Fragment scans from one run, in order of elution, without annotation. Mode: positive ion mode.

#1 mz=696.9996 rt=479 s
strong (>30%): 117.089 175.131 233.177 447.307
medium (5-30%): 183.080 291.236 309.245 349.779 358.277 380.317 393.778 405.053 503.323 505.345 559.533 603.416 677.453 678.002 688.490 688.993 693.441

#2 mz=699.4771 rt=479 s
strong (>30%): 699.477
medium (5-30%): 117.090 244.167 697.005 697.503
weak (<5%): 81.035 157.119 175.133 186.124 197.115 215.146 233.172 273.181 291.216 302.204 331.230 360.254 371.243 688.484 688.989 697.303 697.434

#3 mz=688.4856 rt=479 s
strong (>30%): 117.090 175.133 186.125 215.149 233.175 244.166 273.188 291.219 688.487
medium (5-30%): 159.141 262.201 290.916 302.204 313.202 332.211 389.255 447.314 563.376 621.419 679.452 686.428 686.492

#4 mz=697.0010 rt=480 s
strong (>30%): 117.093 186.125 244.166 697.001
medium (5-30%): 81.029 118.096 175.131 233.179 245.177 270.708 273.184 291.215 302.217 311.301 331.231 389.242 505.339 506.329 563.380 621.453 688.991 694.487

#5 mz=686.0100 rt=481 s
strong (>30%): 117.090 175.134 186.125 215.147 233.179 244.165 273.184 679.463
medium (5-30%): 81.033 99.082 101.096 115.076 137.837 157.103 291.223 291.720 302.209 389.256 447.297 487.333 621.413 683.417

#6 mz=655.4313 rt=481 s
strong (>30%): 337.104 338.105 655.431
medium (5-30%): 87.044 175.134 229.143 244.170 256.150 287.189 302.715 323.705 325.199 335.221 339.109 340.115 485.355 505.343 603.402 621.427 648.921 652.405 653.463

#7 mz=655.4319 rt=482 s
strong (>30%): 337.105 338.106 655.437
medium (5-30%): 87.044 99.084 200.122 230.144 258.164 284.882 339.111 389.256 506.373 636.235 652.971
weak (<5%): 158.124 186.126 213.111 255.159 273.183 302.715 325.174 644.118

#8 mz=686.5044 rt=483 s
strong (>30%): 81.031 115.075 117.090 175.132 186.123 215.144 233.176 244.170 255.160 273.186 291.217 302.206 302.716 389.252 447.291 505.338 621.422 679.455
medium (5-30%): 101.097 214.134 563.382 622.409

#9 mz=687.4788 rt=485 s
strong (>30%): 81.031 87.044 101.097 115.076 117.089 185.119 186.125 214.137 215.149 244.164 273.188 389.259 447.298 505.340 563.390 679.456
medium (5-30%): 233.174 291.218 302.213 330.220 349.259 445.280

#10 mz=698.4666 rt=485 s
strong (>30%): 698.473
medium (5-30%): 117.091 157.109 173.120 175.130 186.126 215.146 233.178 244.167 272.174 273.185 337.107 384.334 447.300 621.417 688.497 695.479 695.989 696.489
weak (<5%): 339.293 371.245 687.977

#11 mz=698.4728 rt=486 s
strong (>30%): 698.471
medium (5-30%): 101.095 115.075 117.092 118.100 175.133 186.124 214.140 215.151 243.165 244.163 337.106 447.292 621.402 695.469 695.998 696.495
weak (<5%): 81.029 101.059 367.062 445.254 687.479

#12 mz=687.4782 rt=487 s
strong (>30%): 97.061 115.079 116.080 117.091 118.093 157.125 175.135 185.118 186.117 214.138 215.148 227.133 233.166 243.157 273.189 289.206 310.213 445.275 446.286 684.941 685.468 687.479

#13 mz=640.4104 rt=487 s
strong (>30%): 640.409
medium (5-30%): 87.044 200.120 258.168 325.207 337.104 338.113 637.395 637.930 638.437
weak (<5%): 101.062 121.018 169.097 261.172 283.261 287.174 323.092 326.206 417.240 487.317 620.541 638.489

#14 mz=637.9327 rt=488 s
strong (>30%): 81.032 87.043 99.083 117.094 203.131 309.280 325.200 337.103 635.436 637.927
medium (5-30%): 95.086 245.138 258.172 283.270 284.115 319.218 326.206 507.034 617.906 634.573 635.312 635.947

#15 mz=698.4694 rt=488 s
strong (>30%): 698.471
medium (5-30%): 115.077 185.117 244.160 272.178 337.104 384.327 385.332 665.596 688.472 695.986 696.491
weak (<5%): 206.104 233.177 273.190 321.061 401.342 402.350 505.342 553.261 683.610 695.447

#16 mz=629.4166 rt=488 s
strong (>30%): 87.044 229.142 626.607
medium (5-30%): 81.029 88.045 117.090 145.082 203.129 204.126 258.167 285.016 297.082 321.327 323.337 371.102 614.447 626.402 626.882 627.415 627.603 627.879 629.414

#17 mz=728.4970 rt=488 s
strong (>30%): 728.502
medium (5-30%): 117.094 175.136 215.147 724.610 724.973 725.516 725.606 726.018 726.520
weak (<5%): 157.119 186.123 233.174 244.159 273.194 302.215 337.104 371.243 429.290 724.463 725.440 726.423

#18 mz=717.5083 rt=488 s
strong (>30%): 117.093 175.127 186.126 233.174
medium (5-30%): 81.030 101.097 115.074 157.127 244.165 270.706 273.188 302.704 306.279 314.205 337.109 389.248 447.292 492.127 505.350 714.538 715.539 717.498

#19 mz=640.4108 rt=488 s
strong (>30%): 637.936 640.413
medium (5-30%): 81.028 87.044 203.127 258.172 287.185 308.294 325.196 337.100 637.435 637.491 638.430
weak (<5%): 200.125 261.132 326.198 338.109 369.306 371.651 462.293 579.503 638.372

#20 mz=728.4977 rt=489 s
strong (>30%): 728.500
medium (5-30%): 117.092 175.133 186.124 726.021 726.521
weak (<5%): 215.145 273.189 331.229 337.103 337.272 349.264 371.241 389.249 505.329 561.366 587.547 621.426 724.601 724.971 725.472 725.626

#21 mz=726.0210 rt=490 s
strong (>30%): 117.092 215.144 233.174 723.390 723.487 723.603 724.473 726.015
medium (5-30%): 157.122 175.137 186.122 273.191 313.277 337.101 357.263 389.252 621.327 640.916 667.335 717.497 717.988 724.387

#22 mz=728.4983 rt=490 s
strong (>30%): 728.499
medium (5-30%): 117.092 726.019 726.520
weak (<5%): 85.101 175.135 215.148 233.175 244.161 273.191 302.206 302.714 331.721 337.276 389.256 448.292 505.329 563.384 717.502 718.006 724.469 725.473

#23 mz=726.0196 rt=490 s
strong (>30%): 117.091 273.186 621.328 723.387 723.611 724.397 724.472 726.024
medium (5-30%): 99.081 115.082 118.095 175.133 244.169 389.256 447.292 505.338 593.341 715.541 717.508 718.013 723.503 724.046

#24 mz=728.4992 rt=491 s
strong (>30%): 728.501
medium (5-30%): 117.089 186.125 726.022 726.526
weak (<5%): 175.136 215.147 233.180 244.170 273.187 302.209 303.209 313.207 337.107 392.289 447.294 563.380 717.503 718.011 718.503 724.970 725.490

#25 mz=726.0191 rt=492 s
strong (>30%): 117.091 175.132 215.147 233.173 244.166 723.394 724.469 726.024
medium (5-30%): 99.080 273.192 291.214 302.213 447.288 505.335 593.325 621.319 679.463 717.500 718.004 723.478 723.523 723.594

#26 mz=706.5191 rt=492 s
strong (>30%): 117.091 166.129 175.133 204.156 233.179 365.137 703.626
medium (5-30%): 87.042 99.078 101.098 115.075 137.106 157.121 159.137 262.197 291.220 349.248 366.135 425.305 702.947 703.534 704.635

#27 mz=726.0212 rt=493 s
strong (>30%): 117.090 244.170 273.187 723.394 724.468 726.020
medium (5-30%): 175.133 186.125 215.145 233.178 302.209 331.228 389.252 447.292 505.333 621.312 679.460 717.509 722.580 723.484 723.594 724.392

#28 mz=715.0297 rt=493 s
strong (>30%): 81.031 117.092 157.122 175.136 186.125 215.147 233.176 244.165 273.186 389.251 505.330 563.377 621.418
medium (5-30%): 99.080 101.095 291.215 302.209 371.240 390.266 447.295 503.316 679.461

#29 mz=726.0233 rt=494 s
strong (>30%): 723.385 724.467 726.020
medium (5-30%): 117.090 175.134 186.123 215.144 233.173 244.168 273.191 302.707 331.729 389.254 447.289 505.332 621.416 717.503 718.006 722.583 723.474 723.588 724.408

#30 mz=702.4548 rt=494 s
strong (>30%): 87.043 115.075 117.092 175.133 204.155 233.175 365.138 384.326 699.479 699.968 700.476 702.455
medium (5-30%): 99.081 144.082 262.196 271.207 291.221 400.321 613.361 681.594 698.960 699.627

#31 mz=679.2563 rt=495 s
strong (>30%): 337.106 365.137
medium (5-30%): 338.108 339.110 366.140 677.417
weak (<5%): 87.043 101.071 132.104 169.124 194.131 233.088 255.212 262.208 309.240 365.061 376.328 380.328 381.394 582.817 607.378 630.920

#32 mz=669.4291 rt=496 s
strong (>30%): 666.948 669.431
medium (5-30%): 87.046 200.123 229.139 325.197 365.134 649.496 665.466 667.464
weak (<5%): 175.144 241.111 251.188 256.156 366.142 372.277 417.250 446.386 564.816 649.464 666.857 667.638

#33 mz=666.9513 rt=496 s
strong (>30%): 87.044 145.086 203.130 258.154 325.202 365.141 599.435 646.931 665.421 666.951
medium (5-30%): 117.092 233.180 255.215 366.150 381.280 507.399 600.434 646.426 663.428 664.467 664.989 665.373

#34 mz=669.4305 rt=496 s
strong (>30%): 669.431
medium (5-30%): 87.044 365.136 666.955 667.448
weak (<5%): 145.090 157.122 229.148 261.170 319.924 325.193 599.425 640.414 646.432 646.936 647.925 649.406 661.448 667.091 667.339 667.522 667.587

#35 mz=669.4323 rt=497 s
strong (>30%): 669.434
medium (5-30%): 87.044 200.122 365.133 666.955 667.454
weak (<5%): 81.029 145.082 175.135 203.129 229.143 233.183 287.189 316.212 325.198 345.222 646.441 646.936 661.625 666.265 666.417 667.082

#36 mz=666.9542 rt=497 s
strong (>30%): 87.044 666.947
medium (5-30%): 81.034 88.048 145.089 177.136 200.118 203.129 251.986 261.165 287.196 311.297 325.201 337.114 359.205 365.133 417.239 646.927 663.416 664.471 664.978 665.421

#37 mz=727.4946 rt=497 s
strong (>30%): 727.491
medium (5-30%): 115.074 117.092 175.134 186.123 233.178 337.105 505.338 621.407 724.477 725.004 725.489
weak (<5%): 215.148 243.154 329.196 338.279 389.247 445.283 563.393 677.456 679.459 724.850

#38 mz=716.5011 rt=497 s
strong (>30%): 81.031 115.074 117.090 157.124 186.122 233.179 244.167 272.177 337.105 389.255 713.474 713.978 714.464
medium (5-30%): 185.118 273.184 311.185 445.274 503.320 505.326 561.356 679.454 680.474

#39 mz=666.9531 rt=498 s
strong (>30%): 87.043 258.163 365.137 666.953
medium (5-30%): 81.031 85.104 117.088 203.128 215.151 287.181 299.151 316.205 325.200 345.221 357.179 585.151 591.383 663.407 663.472 664.409 664.474 665.426

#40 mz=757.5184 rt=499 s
strong (>30%): 365.135 757.520
medium (5-30%): 117.089 175.132 184.075 366.147 755.042 755.541
weak (<5%): 99.084 164.926 186.126 244.165 360.250 365.074 389.284 445.235 505.334 678.451 746.554 747.019 754.578 755.430

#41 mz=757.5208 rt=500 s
strong (>30%): 757.521
medium (5-30%): 365.141 755.041 755.544
weak (<5%): 81.031 99.080 117.090 157.104 157.124 175.133 184.072 197.114 215.145 233.183 234.179 244.161 302.203 331.227 337.109 447.292 746.532 755.474

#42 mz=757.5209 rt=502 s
strong (>30%): 757.521
medium (5-30%): 175.133 755.044 755.541
weak (<5%): 81.032 99.079 117.091 184.077 233.179 244.164 273.191 302.712 365.137 389.273 505.335 563.369 621.433 679.463 737.497 738.492 746.508 755.761

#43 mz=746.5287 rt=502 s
strong (>30%): 117.090 175.133 215.145 233.176 244.166 273.185 505.332
medium (5-30%): 99.080 101.096 115.076 157.104 157.123 186.123 291.214 331.223 447.295 448.301 621.413 679.454 737.497 738.509 744.840

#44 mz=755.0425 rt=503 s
strong (>30%): 755.039
medium (5-30%): 81.032 117.093 175.134 186.126 215.147 233.175 244.172 273.186 331.226 360.250 365.133 389.259 447.297 505.336 621.424 679.461 737.501 746.529 747.028 752.567 753.052

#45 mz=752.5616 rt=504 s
strong (>30%): 99.081 115.077 117.093 175.134 186.125 215.145 244.164 273.185 302.208 331.228 389.252 447.293 505.333 563.381 621.420 737.499 746.529
medium (5-30%): 157.121 270.711 679.461 747.032 752.554

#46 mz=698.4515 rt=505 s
strong (>30%): 695.969 698.451
medium (5-30%): 87.044 696.473
weak (<5%): 99.079 175.139 185.118 200.124 233.171 235.172 255.153 258.168 261.169 320.114 337.107 342.217 417.244 457.275 590.353 617.403 675.446 694.647

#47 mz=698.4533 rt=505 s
strong (>30%): 695.975 698.450
medium (5-30%): 87.043 200.121 203.130 229.143 258.164 696.480
weak (<5%): 81.029 99.080 117.089 145.088 175.133 186.133 287.183 312.693 316.205 337.108 341.192 345.229 617.486 675.448

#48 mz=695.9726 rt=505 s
strong (>30%): 87.044 695.972
medium (5-30%): 113.062 200.120 203.128 205.148 255.160 258.160 287.682 337.106 365.146 429.280 457.292 486.689 533.366 560.359 646.422 675.433 675.962 691.064 693.459 693.495

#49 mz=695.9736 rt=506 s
strong (>30%): 87.044 695.974
medium (5-30%): 175.134 200.121 203.130 229.139 233.170 258.164 287.177 341.189 475.279 646.429 646.930 675.449 675.947 676.455 692.472 693.353 693.502 694.006
weak (<5%): 145.080 692.527

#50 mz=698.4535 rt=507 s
strong (>30%): 698.451
medium (5-30%): 87.044 695.971 696.480
weak (<5%): 159.136 200.122 203.127 258.165 287.191 316.211 319.210 337.102 345.213 399.225 476.299 675.445 675.946 676.454 695.547 696.093 696.721 696.924

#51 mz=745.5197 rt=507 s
strong (>30%): 115.074 117.091 175.132 185.115 186.124 214.136 215.148 233.173 244.165 273.188 302.206 742.490 743.000
medium (5-30%): 99.079 101.100 243.157 291.215 389.259 445.280 505.341 743.500 743.540

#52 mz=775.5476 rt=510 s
strong (>30%): 117.091 175.133 186.125 233.174 244.168 273.185
medium (5-30%): 99.079 176.137 215.145 234.185 251.189 291.219 299.731 302.197 337.110 365.136 403.937 407.320 603.410 621.412 772.451 773.544

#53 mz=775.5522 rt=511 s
strong (>30%): 117.091 175.131 215.147 233.174 244.167 273.185
medium (5-30%): 81.032 186.122 204.156 234.179 291.218 302.200 302.714 331.231 337.100 360.252 389.251 407.302 447.294 563.368 621.427 679.459

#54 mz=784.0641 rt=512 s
strong (>30%): 175.133 784.060
medium (5-30%): 117.090 176.138 198.123 215.149 233.172 244.171 331.210 349.258 365.139 389.255 447.293 505.334 561.365 563.377 621.415 737.501 781.470 781.540 781.591 782.084

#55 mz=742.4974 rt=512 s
strong (>30%): 742.499
medium (5-30%): 117.093 175.134 425.211 690.965 719.494 720.002 739.516 740.015 740.525
weak (<5%): 87.042 101.096 148.006 186.126 306.279 389.250 445.274 563.375 621.405 679.453 737.513 739.008

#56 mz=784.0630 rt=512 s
strong (>30%): 117.090 175.134 244.168 505.337 784.062
medium (5-30%): 81.032 186.123 215.145 233.176 273.185 389.254 447.293 563.382 564.375 621.415 679.465 737.494 775.545 776.062 780.489 781.580 782.083

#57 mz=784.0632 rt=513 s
strong (>30%): 175.133 784.062
medium (5-30%): 99.081 117.090 215.146 233.176 244.166 273.186 302.208 331.209 389.255 447.293 505.335 506.340 563.376 621.416 679.461 737.505 775.556 776.047 776.561 782.086

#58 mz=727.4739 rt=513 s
strong (>30%): 727.472
medium (5-30%): 87.044 117.090 724.995 725.497
weak (<5%): 81.031 101.095 157.124 175.132 186.126 203.129 212.136 215.146 229.147 255.170 337.109 475.283 675.450 685.445 704.460 704.971 705.481

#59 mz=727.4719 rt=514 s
strong (>30%): 727.474
medium (5-30%): 87.043 203.128 724.988 725.498
weak (<5%): 81.029 137.109 200.119 229.136 258.165 287.185 313.207 337.104 447.305 502.367 533.329 686.437 704.483 705.473 705.983 725.398 725.823

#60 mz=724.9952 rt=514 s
strong (>30%): 87.044 117.093 724.997
medium (5-30%): 137.108 157.121 175.120 203.124 233.179 258.167 261.171 284.697 337.107 475.289 685.434 704.476 704.974 705.471 721.532 722.516 723.024 723.411 723.490

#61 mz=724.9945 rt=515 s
strong (>30%): 87.045 724.995
medium (5-30%): 108.085 117.090 133.087 145.090 175.129 200.119 203.129 229.140 233.178 258.155 316.203 337.109 400.793 704.474 704.919 704.976 705.468 721.526 722.515 723.017

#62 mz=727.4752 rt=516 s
strong (>30%): 724.995 725.498 727.475
medium (5-30%): 87.044 200.124
weak (<5%): 81.031 101.094 117.090 145.088 175.133 203.130 215.153 229.141 233.175 258.163 313.193 337.104 646.942 704.480 704.974 725.147 725.932

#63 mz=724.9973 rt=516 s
strong (>30%): 87.043 724.993
medium (5-30%): 101.095 117.091 175.129 200.125 203.131 229.137 233.173 258.165 267.169 337.107 337.270 475.288 533.337 675.957 704.474 719.469 721.496 722.512 723.024 723.481

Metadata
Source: Homo sapiens
Acquired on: maXis
Sample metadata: material: feces
Data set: Danone fermentation study
Keywords: fecal, fermentation, fermented foods
Accession: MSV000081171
